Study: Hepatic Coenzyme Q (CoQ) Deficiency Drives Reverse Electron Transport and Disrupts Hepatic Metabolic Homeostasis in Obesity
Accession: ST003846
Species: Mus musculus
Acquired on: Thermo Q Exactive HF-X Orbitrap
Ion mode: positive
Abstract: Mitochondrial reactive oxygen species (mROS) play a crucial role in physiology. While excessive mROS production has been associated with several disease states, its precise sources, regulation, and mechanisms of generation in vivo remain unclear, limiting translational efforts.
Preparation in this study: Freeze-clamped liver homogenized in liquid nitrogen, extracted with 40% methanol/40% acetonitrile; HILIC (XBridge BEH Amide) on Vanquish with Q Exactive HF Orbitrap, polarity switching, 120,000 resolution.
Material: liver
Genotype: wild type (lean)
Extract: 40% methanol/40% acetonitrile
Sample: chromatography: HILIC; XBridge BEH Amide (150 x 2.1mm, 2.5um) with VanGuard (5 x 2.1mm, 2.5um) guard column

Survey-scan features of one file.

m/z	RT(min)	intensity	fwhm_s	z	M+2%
350.897	8.53	3.6e4	18	-	-
318.900	8.53	3.3e4	15	-	-
238.915	8.53	2.7e4	57	-	-
362.929	8.53	2.4e4	31	-	-
250.949	8.53	2.4e4	23	-	-
402.922	8.53	1.9e4	24	-	-
241.130	8.55	7.8e4	5	-	-
262.129	8.55	2.9e4	7	-	-
386.166	8.55	2.0e4	8	-	-
144.066	8.57	9.7e4	5	-	-
297.991	8.57	3.7e4	45	-	-
116.071	8.57	3.2e4	10	-	-
181.974	8.57	2.4e4	35	-	-
262.142	8.59	8.4e4	5	-	-
96.958	8.59	6.6e4	68	-	-
124.025	8.59	6.5e4	60	-	-
306.161	8.59	5.7e4	23	-	-
137.984	8.59	2.8e4	60	-	-
214.954	8.59	2.3e4	36	-	-
196.181	8.59	2.2e4	90	-	-
126.022	8.59	2.0e4	45	-	-
140.032	8.59	2.0e4	51	-	-
158.997	8.62	1.4e5	52	-	-
239.983	8.62	4.4e4	12	-	-
233.966	8.62	4.2e4	10	-	-
227.114	8.62	3.9e4	5	-	-
275.977	8.62	3.4e4	14	-	-
146.165	8.62	2.9e4	52	-	-
299.938	8.62	2.4e4	10	-	-
308.091	8.62	2.0e4	7	-	-
188.997	8.62	1.9e4	11	-	-
178.009	8.64	1.4e5	11	-	-
116.035	8.64	8.5e4	12	-	-
199.991	8.64	7.6e4	14	-	-
88.040	8.64	6.8e4	12	-	-
230.991	8.64	5.0e4	11	-	-
142.035	8.64	4.4e4	71	-	-
213.019	8.64	4.2e4	12	-	-
271.968	8.64	4.1e4	13	-	-
305.955	8.64	3.0e4	8	-	-
249.986	8.67	1.6e5	13	1	42
187.001	8.67	4.9e4	11	-	-
253.995	8.67	3.8e4	12	-	-
139.988	8.67	3.5e4	27	-	-
178.946	8.67	3.0e4	5	-	-
156.964	8.67	2.7e4	5	-	-
142.939	8.67	2.6e4	19	-	-
232.013	8.67	2.2e4	11	-	-
120.983	8.67	1.9e4	50	-	-
199.039	8.69	9.6e4	78	-	-
175.986	8.69	2.6e4	44	-	-
267.885	8.69	2.5e4	18	-	-
142.006	8.69	2.2e4	53	-	-
293.950	8.69	1.9e4	11	-	-
339.931	8.69	1.9e4	12	-	-
162.929	8.71	8.6e4	33	-	-
320.919	8.71	3.5e4	33	-	-
296.957	8.71	3.4e4	31	-	-
278.908	8.71	3.2e4	31	-	-
98.985	8.71	2.2e4	10	-	-
171.960	8.71	2.0e4	39	-	-
164.921	8.74	4.1e4	22	-	-
213.970	8.74	3.0e4	39	-	-
198.089	8.76	2.2e5	8	-	-
116.986	8.76	6.2e4	55	-	-
130.933	8.76	3.4e4	38	-	-
172.944	8.76	3.0e4	47	-	-
220.071	8.76	2.5e4	6	-	-
280.926	8.76	2.3e4	30	-	-
176.983	8.76	2.2e4	47	-	-
157.084	8.76	2.1e4	31	-	-
196.145	8.76	2.0e4	110	-	-
140.997	8.78	5.4e4	42	-	-
249.108	8.78	4.8e4	6	-	-
245.113	8.78	4.7e4	7	-	-
449.338	8.78	2.2e4	81	-	-
183.025	8.78	1.8e4	57	-	-
159.970	8.81	4.0e4	69	-	-
386.890	8.81	2.5e4	29	-	-
231.098	8.81	2.1e4	5	-	-
810.134	8.83	1.9e5	5	1	-
177.007	8.83	1.1e5	50	-	-
255.981	8.83	2.6e4	43	-	-
218.034	8.85	1.3e5	53	-	-
260.053	8.85	4.9e4	5	-	-
144.951	8.85	3.3e4	24	-	-
266.160	8.85	2.2e4	5	-	-
195.018	8.85	2.1e4	34	-	-
106.050	8.85	2.0e4	6	-	-
239.002	8.87	1.2e5	20	-	-
156.113	8.87	4.7e4	68	-	-
133.134	8.87	2.8e4	168	-	-
213.124	8.87	2.6e4	11	-	-
297.202	8.87	2.2e4	11	-	-
130.106	8.87	2.1e4	72	-	-
454.009	8.87	2.1e4	5	-	-
140.999	8.87	2.0e4	53	-	-
139.972	8.87	1.9e4	34	-	-
130.098	8.87	1.9e4	34	-	-
178.142	8.87	1.8e4	57	-	-
195.074	8.87	1.8e4	42	-	-
414.017	8.89	1.3e5	7	-	-
427.044	8.89	1.3e5	7	-	-
446.039	8.89	1.2e5	7	-	-
430.162	8.89	1.2e5	72	-	-
468.021	8.89	1.1e5	7	-	-
426.010	8.89	8.6e4	5	-	-
227.064	8.89	6.1e4	5	-	-
409.993	8.89	5.7e4	7	-	-
490.002	8.89	5.6e4	5	-	-
386.018	8.89	5.2e4	5	-	-
347.086	8.89	4.1e4	5	-	-
447.992	8.89	4.0e4	5	-	-
169.059	8.89	3.9e4	15	-	-
404.028	8.89	3.9e4	5	-	-
154.005	8.89	3.8e4	61	-	-
170.129	8.89	3.5e4	56	-	-
161.165	8.89	2.7e4	76	-	-
407.999	8.89	2.7e4	5	-	-
167.049	8.89	2.5e4	35	-	-
287.092	8.89	2.2e4	14	-	-
336.153	8.89	2.0e4	13	-	-
138.092	8.89	1.9e4	20	-	-
241.156	8.89	1.8e4	10	-	-
345.127	8.91	2.3e5	8	-	-
331.111	8.91	2.2e5	8	-	-
231.066	8.91	4.4e4	9	-	-
166.087	8.91	3.1e4	174	-	-
188.056	8.91	2.6e4	8	-	-
179.126	8.91	2.4e4	78	-	-
210.074	8.91	2.2e4	14	-	-
411.991	8.91	1.9e4	5	-	-
568.186	8.93	1.9e5	13	1	-
488.010	8.93	2.9e4	12	-	-
168.063	8.93	2.4e4	20	-	-
374.130	8.93	2.0e4	11	-	-
519.071	8.96	1.7e5	5	-	-
187.058	8.96	4.2e4	27	-	-
395.196	8.96	3.5e4	20	-	-
220.181	8.96	2.4e4	29	-	-
129.103	8.98	2.2e5	122	-	-
110.072	8.98	2.2e5	7	-	-
388.999	8.98	2.2e5	5	-	-
468.095	8.98	1.8e5	12	-	-
152.071	8.98	1.7e5	496	-	-
332.157	8.98	1.7e5	5	-	-
382.982	8.98	1.6e5	5	-	-
190.048	8.98	1.4e5	7	-	-
270.989	8.98	1.4e5	7	-	-
84.045	8.98	1.2e5	18	-	-
155.011	8.98	1.2e5	7	-	-
404.964	8.98	1.2e5	7	-	-
450.085	8.98	1.1e5	7	-	-
323.145	8.98	9.1e4	5	-	-
327.024	8.98	8.4e4	4	-	-
410.981	8.98	8.0e4	5	-	-
140.011	8.98	7.8e4	5	-	-
292.971	8.98	7.5e4	8	-	-
232.950	8.98	7.4e4	7	-	-
210.968	8.98	7.2e4	7	-	-
309.130	8.98	6.2e4	9	-	-
198.975	8.98	4.9e4	8	-	-
100.989	8.98	4.6e4	5	-	-
75.045	8.98	4.4e4	6	-	-
196.074	8.98	4.4e4	5	-	-
348.189	8.98	3.7e4	5	-	-
80.974	8.98	3.4e4	5	-	-
250.961	8.98	3.4e4	5	-	-
427.096	8.98	3.3e4	12	-	-
176.103	8.98	2.8e4	19	-	-
102.056	8.98	2.1e4	38	-	-
329.005	8.98	2.0e4	77	-	-
458.119	9.00	1.4e5	5	-	-
177.087	9.00	1.3e5	4	-	-
152.100	9.00	1.2e5	690	-	-
222.113	9.00	9.8e4	653	-	-
272.980	9.00	9.1e4	5	-	-
314.953	9.00	7.9e4	8	-	-
247.129	9.00	7.4e4	7	-	-
194.078	9.00	7.3e4	6	-	-
129.066	9.00	6.0e4	50	-	-
266.124	9.00	5.3e4	10	-	-
159.077	9.00	5.2e4	13	-	-
218.975	9.00	4.8e4	8	-	-
200.103	9.00	3.9e4	17	-	-
336.935	9.00	3.9e4	5	-	-
194.103	9.00	3.8e4	50	-	-
202.592	9.00	3.7e4	5	-	-
106.087	9.00	3.7e4	122	-	-
139.123	9.00	3.5e4	515	-	-
288.119	9.00	3.0e4	9	-	-
130.967	9.00	2.8e4	65	-	-
165.103	9.00	2.5e4	75	-	-
294.925	9.00	1.8e4	7	-	-
132.066	9.00	1.8e4	15	-	-
104.071	9.02	1.9e5	63	-	-
328.112	9.02	1.8e5	6	-	-
338.145	9.02	1.2e5	6	-	-
238.967	9.02	1.1e5	8	-	-
328.058	9.02	8.3e4	14	-	-
